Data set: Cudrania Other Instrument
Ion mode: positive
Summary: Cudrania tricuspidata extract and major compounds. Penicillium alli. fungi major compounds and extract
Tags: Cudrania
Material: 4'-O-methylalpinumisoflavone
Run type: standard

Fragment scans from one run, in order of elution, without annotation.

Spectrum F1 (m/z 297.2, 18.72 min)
mz,intensity
282.1,100
269.2,25
165.0,22
283.2,15
297.2,14
135.0,8
241.3,7
270.3,6
268.2,5
254.0,5
137.2,4
185.0,3
198.1,3
132.8,2

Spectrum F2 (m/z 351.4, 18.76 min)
mz,intensity
297.1,100
333.2,76
309.2,60
323.2,37
336.2,23
334.3,17
298.2,17
281.2,12
310.2,11
322.2,11
295.2,7
324.3,6
337.4,5
285.1,4

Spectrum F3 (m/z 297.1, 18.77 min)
mz,intensity
282.1,100
269.2,34
165.0,22
283.2,21
297.2,9
254.2,8
135.0,7
213.1,5
241.2,4
133.1,4
270.1,3
243.3,3

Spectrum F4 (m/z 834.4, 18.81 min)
mz,intensity
371.2,100
355.2,91
429.3,78
445.2,59
358.9,48
285.2,26
269.1,25
299.0,14
341.1,13
325.1,12
447.0,9
267.0,7
281.2,5
519.2,5

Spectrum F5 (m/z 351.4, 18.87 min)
mz,intensity
297.2,100
333.2,80
309.2,59
323.2,35
336.2,26
298.2,18
334.2,16
281.2,12
310.2,11
322.2,10
295.1,7
324.2,6
337.3,5
351.3,4

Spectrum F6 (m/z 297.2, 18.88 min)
mz,intensity
282.1,100
269.2,25
165.0,22
297.2,12
254.2,7
283.2,7
270.2,5
134.8,5
213.2,4
185.1,4
133.0,3
241.2,3
183.0,3
195.1,3

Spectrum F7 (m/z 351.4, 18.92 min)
mz,intensity
297.1,100
333.2,68
309.2,56
323.2,34
336.2,22
298.2,17
334.3,16
322.2,12
310.2,11
281.2,11
295.2,8
324.3,6
337.3,5
305.3,3

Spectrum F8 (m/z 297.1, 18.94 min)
mz,intensity
282.1,100
269.2,26
165.0,20
283.1,16
254.2,12
297.2,9
132.9,5
241.1,5
134.9,4
183.2,3
270.3,3

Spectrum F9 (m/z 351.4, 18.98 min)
mz,intensity
297.1,100
333.2,74
309.2,60
323.2,35
336.2,24
334.4,17
298.1,16
281.2,12
310.2,12
322.2,10
324.3,8
295.3,8
337.3,5
305.3,4

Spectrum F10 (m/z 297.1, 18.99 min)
mz,intensity
282.1,100
269.2,27
283.2,21
164.9,17
297.2,11
254.1,11
241.0,5
133.0,5
213.1,5
135.0,4
270.3,2
185.1,2

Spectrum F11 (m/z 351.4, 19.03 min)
mz,intensity
297.1,100
333.3,74
309.2,59
323.2,36
336.2,24
298.3,17
334.3,15
281.2,11
310.2,11
322.2,10
295.2,7
324.3,5
337.2,5
351.2,3

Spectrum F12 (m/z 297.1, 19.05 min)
mz,intensity
282.1,100
269.1,24
165.0,17
283.1,15
297.1,7
270.2,7
254.2,6
241.2,5
213.2,4
135.0,4
243.1,3
185.3,3
182.2,3
133.0,3

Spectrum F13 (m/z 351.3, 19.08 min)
mz,intensity
297.2,100
333.2,77
309.2,61
323.2,36
336.2,26
298.1,19
334.3,18
281.2,13
310.3,12
322.2,12
295.1,9
324.2,8
337.3,5
285.2,4

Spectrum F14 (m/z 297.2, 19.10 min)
mz,intensity
282.1,100
269.2,24
165.0,15
283.2,14
254.2,8
297.2,8
281.4,6
134.9,6
132.8,5
213.2,4
241.2,4
279.3,4
270.2,4
255.1,2

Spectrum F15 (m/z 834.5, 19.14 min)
mz,intensity
371.2,100
355.2,85
429.3,74
445.3,58
359.0,50
285.1,27
269.1,27
299.0,18
325.1,12
341.2,11
447.0,9
267.1,6
281.2,5
519.2,5

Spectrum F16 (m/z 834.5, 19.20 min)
mz,intensity
371.2,100
355.2,85
429.2,80
445.2,58
359.1,41
285.1,23
269.0,23
299.0,17
358.5,10
341.2,10
325.2,9
447.2,7
267.1,7
519.3,5

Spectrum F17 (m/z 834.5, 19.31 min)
mz,intensity
371.1,100
355.2,96
429.2,80
445.3,63
358.9,48
285.0,27
269.1,23
298.9,20
325.2,12
341.1,12
447.2,9
519.3,7
267.1,6
503.3,5

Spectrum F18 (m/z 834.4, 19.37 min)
mz,intensity
355.2,100
371.1,96
429.3,81
445.2,56
359.0,42
285.1,22
269.1,21
298.9,14
341.2,12
325.2,10
447.1,8
358.3,8
267.2,7
281.2,6

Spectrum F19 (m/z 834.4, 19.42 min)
mz,intensity
371.2,100
355.2,88
429.3,81
445.2,55
359.0,48
269.0,23
285.1,21
298.9,16
341.2,14
325.1,12
447.1,9
267.1,8
358.4,5
519.2,5

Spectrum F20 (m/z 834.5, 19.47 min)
mz,intensity
371.2,100
355.2,87
429.2,79
445.2,64
358.8,55
285.1,25
298.9,20
269.0,19
325.1,12
341.2,10
447.0,8
267.1,7
281.1,6
519.2,4

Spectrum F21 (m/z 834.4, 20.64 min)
mz,intensity
371.1,100
355.2,92
429.2,86
445.3,65
358.9,54
269.1,24
285.1,23
299.0,18
341.2,13
325.1,11
447.1,10
267.1,10
281.2,6
519.2,5

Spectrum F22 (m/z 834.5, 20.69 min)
mz,intensity
371.1,100
429.2,97
355.2,95
445.3,75
358.9,58
285.1,30
269.0,28
299.0,20
341.1,14
325.2,11
447.1,8
519.2,7
281.1,7
267.1,6

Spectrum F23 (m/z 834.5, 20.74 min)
mz,intensity
429.2,100
371.3,98
355.2,92
445.2,71
358.9,55
285.0,32
269.1,28
299.0,16
341.1,13
325.1,13
446.9,10
267.1,6
519.2,5
503.2,5

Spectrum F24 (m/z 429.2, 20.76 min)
mz,intensity
359.0,100
341.2,21
358.3,14
343.0,3

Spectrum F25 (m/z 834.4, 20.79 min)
mz,intensity
371.2,100
429.3,92
355.2,86
445.3,67
359.0,53
285.1,20
269.0,18
298.9,17
341.2,11
325.1,10
446.9,8
358.4,8
267.1,7
281.2,5

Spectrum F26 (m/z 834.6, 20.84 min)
mz,intensity
371.2,100
429.2,87
355.2,83
445.2,75
359.0,47
269.0,28
285.1,22
299.0,20
341.2,14
325.1,12
447.1,10
267.2,7
519.2,6
281.2,5

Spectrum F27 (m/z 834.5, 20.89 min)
mz,intensity
355.3,100
429.2,94
371.2,93
445.3,65
358.9,53
285.1,27
269.1,23
298.9,21
325.1,13
341.1,11
446.9,9
358.2,8
267.0,8
519.1,6

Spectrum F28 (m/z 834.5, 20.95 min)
mz,intensity
371.2,100
355.3,90
429.2,84
445.3,72
358.9,46
285.1,26
269.0,23
298.9,21
325.1,13
341.1,12
447.1,8
267.0,7
519.3,6
281.2,5

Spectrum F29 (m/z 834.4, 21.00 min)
mz,intensity
355.3,100
371.2,97
429.2,82
445.2,72
359.1,36
269.1,27
285.0,23
299.0,20
358.5,14
325.2,14
341.2,14
447.0,12
267.0,9
503.3,5

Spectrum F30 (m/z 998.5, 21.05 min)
mz,intensity
963.3,100
429.3,90
355.2,56
503.3,55
359.0,23
371.2,17
445.2,14
325.1,13
281.2,13
962.5,8
298.9,8
341.3,5
415.2,5
519.2,4

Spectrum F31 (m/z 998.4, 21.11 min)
mz,intensity
963.1,100
429.3,78
355.2,52
503.3,51
359.0,19
371.3,16
445.4,13
325.2,11
281.0,11
298.9,9
519.2,6
341.1,5
358.4,5
344.9,5

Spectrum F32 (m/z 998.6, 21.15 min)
mz,intensity
963.2,100
429.2,89
503.3,56
355.1,50
358.9,26
281.2,16
371.2,16
445.2,15
325.1,13
341.2,9
298.9,6
519.4,4
415.3,4
345.0,4

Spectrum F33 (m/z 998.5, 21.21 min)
mz,intensity
429.2,100
963.3,99
503.3,67
355.2,58
962.7,37
358.9,33
371.2,24
445.2,19
325.1,16
281.2,11
341.1,8
298.9,7
415.1,5
519.3,5

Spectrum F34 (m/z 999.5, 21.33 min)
mz,intensity
429.2,100
963.2,78
503.2,65
355.2,52
359.0,23
371.2,20
445.3,16
281.2,14
325.1,13
962.6,11
341.2,8
298.9,7
519.2,6
415.3,4

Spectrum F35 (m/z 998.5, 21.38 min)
mz,intensity
963.3,100
429.2,75
503.2,52
355.3,47
359.0,27
371.2,16
445.3,14
325.1,14
281.1,13
962.5,9
298.9,7
341.2,7
519.2,6
415.3,3

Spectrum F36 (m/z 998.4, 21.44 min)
mz,intensity
963.2,100
429.2,77
503.3,57
355.3,51
358.9,25
371.2,17
445.3,15
962.4,11
281.2,11
341.2,10
325.2,9
519.2,6
299.0,5
415.2,3

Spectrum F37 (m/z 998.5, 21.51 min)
mz,intensity
429.2,100
963.4,94
503.2,58
355.2,52
962.7,29
359.0,23
371.3,21
445.3,18
325.2,16
281.1,12
299.0,7
341.1,7
519.3,5
415.3,4

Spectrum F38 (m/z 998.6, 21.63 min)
mz,intensity
429.3,100
963.4,90
503.2,64
355.3,52
358.9,33
962.7,27
445.2,21
371.2,20
325.1,15
281.1,11
299.0,9
341.1,9
415.3,6
345.0,5

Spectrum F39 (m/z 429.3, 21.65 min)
mz,intensity
359.1,100
358.4,21
341.2,19
343.0,2

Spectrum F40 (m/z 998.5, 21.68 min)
mz,intensity
963.1,100
429.3,83
355.2,54
503.2,51
358.9,25
371.2,21
445.3,15
325.1,11
281.2,10
341.1,8
962.5,8
299.0,8
415.3,6
519.3,5

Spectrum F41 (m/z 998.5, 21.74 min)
mz,intensity
963.1,100
429.3,86
503.3,54
355.2,46
358.9,25
371.2,17
445.2,16
281.2,13
325.1,11
341.1,9
299.0,6
415.2,4
519.2,4
345.1,4

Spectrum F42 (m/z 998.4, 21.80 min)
mz,intensity
963.3,100
429.3,81
503.3,53
355.2,50
358.9,25
371.2,20
325.1,14
445.2,14
281.1,12
962.4,10
341.2,9
415.3,8
345.1,5
298.9,3

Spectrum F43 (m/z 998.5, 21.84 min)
mz,intensity
963.2,100
429.3,89
503.2,57
355.2,46
359.0,26
445.3,19
371.2,17
962.4,17
281.1,14
325.1,14
341.1,8
344.9,7
415.3,5
299.0,5

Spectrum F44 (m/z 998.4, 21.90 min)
mz,intensity
429.2,100
963.3,98
503.2,62
355.3,58
358.8,28
371.2,26
445.2,21
325.1,20
962.6,20
281.2,17
298.9,9
341.2,8
415.3,6
345.0,6

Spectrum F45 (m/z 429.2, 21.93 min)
mz,intensity
359.0,100
341.2,21
358.3,16
343.2,4

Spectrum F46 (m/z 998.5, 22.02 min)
mz,intensity
963.2,100
429.3,98
503.3,65
355.3,51
358.9,25
371.1,20
445.2,20
325.1,16
281.2,14
962.6,13
341.1,7
415.3,7
298.9,6
519.3,6

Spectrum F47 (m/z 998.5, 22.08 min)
mz,intensity
963.3,100
429.3,92
503.2,59
355.3,54
358.9,26
371.2,23
445.3,19
962.6,18
281.1,15
325.1,13
341.1,10
415.2,6
299.0,6
344.9,6

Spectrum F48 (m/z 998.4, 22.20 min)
mz,intensity
963.2,100
429.3,78
503.2,50
355.3,31
371.3,21
359.0,17
445.3,15
281.1,11
325.1,10
519.3,7
298.9,6
341.2,6
415.1,5
980.2,4

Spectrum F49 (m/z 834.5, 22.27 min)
mz,intensity
371.3,100
445.2,99
429.2,97
355.2,94
359.0,60
285.1,26
269.1,26
299.0,19
341.1,17
325.2,13
519.2,9
447.0,9
281.2,8
267.1,8

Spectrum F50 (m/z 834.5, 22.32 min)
mz,intensity
371.1,100
429.2,94
445.2,91
355.2,81
358.9,53
285.1,26
269.0,23
299.0,23
341.1,11
325.1,10
447.1,9
358.2,9
267.1,5
519.2,5

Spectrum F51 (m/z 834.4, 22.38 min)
mz,intensity
371.2,100
355.2,99
429.3,93
445.2,91
358.9,61
285.1,30
269.1,26
299.0,22
325.1,14
341.2,13
447.0,12
519.2,9
267.0,8
503.3,6

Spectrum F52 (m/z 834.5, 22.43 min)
mz,intensity
371.1,100
429.3,99
445.2,88
355.2,81
358.9,58
269.0,28
285.1,26
298.9,21
325.1,14
341.2,14
447.1,12
519.3,11
281.0,8
267.0,6

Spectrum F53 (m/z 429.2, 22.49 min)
mz,intensity
359.1,100
358.4,15
341.2,15

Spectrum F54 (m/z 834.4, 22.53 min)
mz,intensity
371.2,100
445.2,97
429.3,97
355.3,88
358.9,61
285.1,23
269.1,21
298.9,17
325.1,15
341.1,15
519.2,9
447.1,7
267.1,7
281.2,7

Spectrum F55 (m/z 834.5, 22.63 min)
mz,intensity
371.2,100
429.2,92
355.2,87
445.3,84
359.0,53
285.1,27
269.1,24
298.9,21
325.2,15
341.2,11
447.0,8
519.1,8
358.4,7
267.1,6

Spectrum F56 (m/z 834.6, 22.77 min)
mz,intensity
371.2,100
429.3,98
355.2,93
445.3,81
359.1,45
285.1,28
269.1,24
298.9,18
341.2,14
358.5,13
325.2,13
447.2,7
267.1,7
281.2,5

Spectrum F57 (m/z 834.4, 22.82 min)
mz,intensity
355.2,100
371.2,98
429.3,98
445.2,80
359.1,56
285.0,29
269.0,24
341.1,17
299.0,17
325.1,13
447.1,10
358.4,8
267.1,6
281.1,5

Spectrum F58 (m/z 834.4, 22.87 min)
mz,intensity
355.3,100
371.1,97
429.2,90
445.2,73
358.8,61
285.0,26
269.0,25
298.9,16
325.1,16
341.1,15
267.0,9
447.1,9
281.1,5
297.2,4

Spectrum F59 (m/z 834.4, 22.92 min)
mz,intensity
371.2,100
355.3,93
429.2,87
445.3,64
359.0,48
269.1,25
285.1,23
299.0,19
341.2,16
358.3,11
325.2,10
447.0,8
281.2,7
267.1,5

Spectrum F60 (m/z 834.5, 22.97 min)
mz,intensity
371.3,100
355.3,96
429.2,91
445.3,83
358.9,62
285.1,27
269.1,24
298.9,20
341.2,16
325.1,13
447.1,9
267.1,7
281.1,5
503.3,5

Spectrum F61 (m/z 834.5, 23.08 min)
mz,intensity
371.2,100
355.2,96
429.3,87
445.2,67
358.9,60
269.0,25
285.0,24
341.1,16
299.1,16
325.1,11
447.0,8
267.0,8
281.2,3
519.2,3

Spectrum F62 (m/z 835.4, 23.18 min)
mz,intensity
355.2,100
371.1,89
429.2,76
445.2,60
359.0,54
430.2,43
356.2,37
372.2,35
446.2,30
285.1,26
269.0,24
298.9,18
360.0,17
341.2,13

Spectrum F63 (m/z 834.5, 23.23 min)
mz,intensity
355.2,100
429.2,85
371.2,84
445.3,58
359.0,47
285.1,29
269.0,26
298.9,18
325.1,12
341.1,11
358.3,7
267.1,7
281.2,7
447.0,6

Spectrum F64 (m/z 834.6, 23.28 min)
mz,intensity
355.2,100
429.2,94
371.2,92
445.2,72
359.0,71
285.1,27
269.0,23
299.0,20
325.1,15
341.2,14
267.1,9
281.2,6
447.1,6
519.2,5

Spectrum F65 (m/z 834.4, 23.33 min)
mz,intensity
355.2,100
371.2,92
429.3,89
445.3,60
358.9,60
269.0,27
285.1,25
298.9,19
341.2,13
325.1,12
446.9,7
281.2,6
267.1,6
283.0,3

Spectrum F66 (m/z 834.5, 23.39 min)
mz,intensity
355.3,100
371.2,93
429.2,88
445.2,59
359.1,48
285.1,24
269.1,23
299.0,16
341.2,13
325.2,11
358.4,9
267.1,8
447.1,5
281.2,4

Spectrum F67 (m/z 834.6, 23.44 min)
mz,intensity
355.3,100
371.2,98
429.2,96
445.3,68
358.9,55
285.1,30
269.1,25
299.1,18
341.2,15
325.1,14
267.2,9
447.0,7
342.9,6
281.1,5

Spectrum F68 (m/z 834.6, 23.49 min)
mz,intensity
355.3,100
371.3,91
429.3,78
445.3,65
358.8,53
269.1,28
285.0,28
298.9,17
341.2,15
325.2,10
267.1,7
281.2,6
519.3,5
447.2,5

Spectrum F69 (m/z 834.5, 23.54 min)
mz,intensity
355.2,100
429.3,82
371.2,79
445.3,55
358.9,46
285.1,27
269.1,23
341.2,16
299.1,16
325.1,13
267.1,9
447.1,8
298.5,4
343.0,4

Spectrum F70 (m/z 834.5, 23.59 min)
mz,intensity
355.2,100
371.2,97
429.3,88
445.3,61
359.0,56
285.1,28
269.1,24
298.9,21
325.2,14
341.1,12
267.1,9
447.1,8
281.1,5
503.4,5

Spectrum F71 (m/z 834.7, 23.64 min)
mz,intensity
355.2,100
371.2,95
429.2,86
445.2,68
358.9,53
285.1,28
269.0,23
298.9,20
341.2,18
325.2,11
447.1,8
267.0,8
281.2,6
283.0,3

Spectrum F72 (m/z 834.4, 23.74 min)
mz,intensity
355.3,100
371.2,96
429.2,85
445.2,56
359.1,40
269.0,26
285.0,26
298.9,18
341.1,14
325.1,13
447.0,11
358.4,10
267.0,9
281.2,5

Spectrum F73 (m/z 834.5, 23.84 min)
mz,intensity
355.2,100
371.2,99
429.3,81
445.2,55
359.0,46
269.1,27
285.1,25
299.0,16
341.2,11
325.0,10
358.3,6
267.1,5
447.1,5
281.1,4

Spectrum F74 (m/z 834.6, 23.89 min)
mz,intensity
371.2,100
355.2,100
429.3,81
445.3,62
359.1,38
269.1,27
285.1,26
298.9,17
325.2,11
341.1,10
447.1,8
267.0,6
312.3,5
358.4,5

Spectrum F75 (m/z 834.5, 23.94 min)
mz,intensity
371.2,100
355.2,91
429.2,88
445.3,56
358.8,48
285.1,32
269.0,26
298.9,16
325.1,12
341.1,12
447.1,11
267.1,7
578.9,4
312.2,4

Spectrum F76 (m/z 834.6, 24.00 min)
mz,intensity
371.2,100
355.3,99
429.2,98
445.3,61
359.0,59
285.1,29
269.1,26
298.9,16
341.1,13
325.2,10
447.2,9
312.2,7
267.1,6
578.8,5

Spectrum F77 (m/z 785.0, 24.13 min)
mz,intensity
504.6,100
439.6,31
502.7,23
522.7,21
742.9,19
520.6,11
461.6,11
505.5,10
767.2,9
408.2,6
529.7,6
599.8,6
716.4,5
601.6,4

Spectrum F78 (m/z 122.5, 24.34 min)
mz,intensity
101.9,100
110.7,95
110.1,23
122.4,6

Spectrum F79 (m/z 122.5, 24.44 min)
mz,intensity
101.9,100
110.6,98
110.0,19
122.2,6

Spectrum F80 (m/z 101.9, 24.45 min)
mz,intensity
90.3,100
99.2,58
101.9,2

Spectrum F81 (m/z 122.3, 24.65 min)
mz,intensity
110.7,100
101.9,88
109.9,17
122.2,6
80.8,2

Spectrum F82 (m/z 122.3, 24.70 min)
mz,intensity
110.7,100
101.9,83
109.9,14
122.2,5

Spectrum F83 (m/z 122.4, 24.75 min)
mz,intensity
101.8,100
110.8,82
110.2,33
122.2,5

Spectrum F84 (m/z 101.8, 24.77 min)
mz,intensity
90.3,100
99.2,51
